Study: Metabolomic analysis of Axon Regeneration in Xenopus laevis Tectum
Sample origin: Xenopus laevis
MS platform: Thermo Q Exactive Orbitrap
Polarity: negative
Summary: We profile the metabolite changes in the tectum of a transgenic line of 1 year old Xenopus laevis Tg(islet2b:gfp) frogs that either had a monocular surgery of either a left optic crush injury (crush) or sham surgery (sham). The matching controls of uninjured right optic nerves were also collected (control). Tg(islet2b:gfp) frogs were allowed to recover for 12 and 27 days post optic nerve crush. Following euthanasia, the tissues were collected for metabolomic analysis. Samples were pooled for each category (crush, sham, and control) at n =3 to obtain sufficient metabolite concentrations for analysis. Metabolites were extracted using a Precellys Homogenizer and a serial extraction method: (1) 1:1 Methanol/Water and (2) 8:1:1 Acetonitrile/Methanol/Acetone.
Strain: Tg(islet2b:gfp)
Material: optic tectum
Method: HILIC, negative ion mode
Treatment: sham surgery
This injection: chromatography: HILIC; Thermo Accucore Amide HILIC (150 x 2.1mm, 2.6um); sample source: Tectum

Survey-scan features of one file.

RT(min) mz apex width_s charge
3.54 176.817 3.3e4 4 -
3.54 127.896 3.1e4 4 -
3.54 219.855 3.1e4 5 -
3.54 197.031 3.0e4 4 -
3.54 134.046 3.0e4 4 -
3.54 75.008 2.6e4 3 -
3.54 221.852 2.5e4 6 -
3.54 383.158 2.5e4 4 -
3.54 182.896 2.3e4 4 -
3.54 259.963 2.3e4 5 -
3.54 305.964 2.3e4 5 -
3.54 142.896 2.2e4 4 -
3.54 157.870 2.1e4 4 -
3.54 159.869 2.0e4 4 -
3.54 220.100 2.0e4 4 -
3.54 179.902 2.0e4 6 -
3.54 248.961 2.0e4 3 -
3.54 206.013 1.9e4 4 -
3.54 187.002 1.8e4 4 -
3.54 236.985 1.5e4 6 -
3.54 202.802 1.4e4 4 -
3.54 103.003 1.1e4 4 -
3.54 264.935 8.7e3 7 -
3.54 794.549 8.0e3 10 -
3.54 236.081 7.4e3 6 -
3.54 152.925 7.2e3 8 -
3.54 209.004 4.5e3 14 -
3.54 130.050 4.4e3 7 -
3.54 329.132 4.3e3 9 -
3.54 94.989 3.8e3 10 -
3.55 180.973 3.2e4 3 -
3.55 160.022 4.9e3 6 -
3.55 87.008 4.5e3 8 -
3.57 84.950 6.2e4 4 -
3.59 164.835 4.2e4 4 -
3.61 91.001 1.5e5 9 -
3.62 231.932 1.5e5 4 -
3.62 246.125 1.5e5 4 1
3.62 165.001 1.4e5 4 -
3.62 232.109 1.4e5 6 1
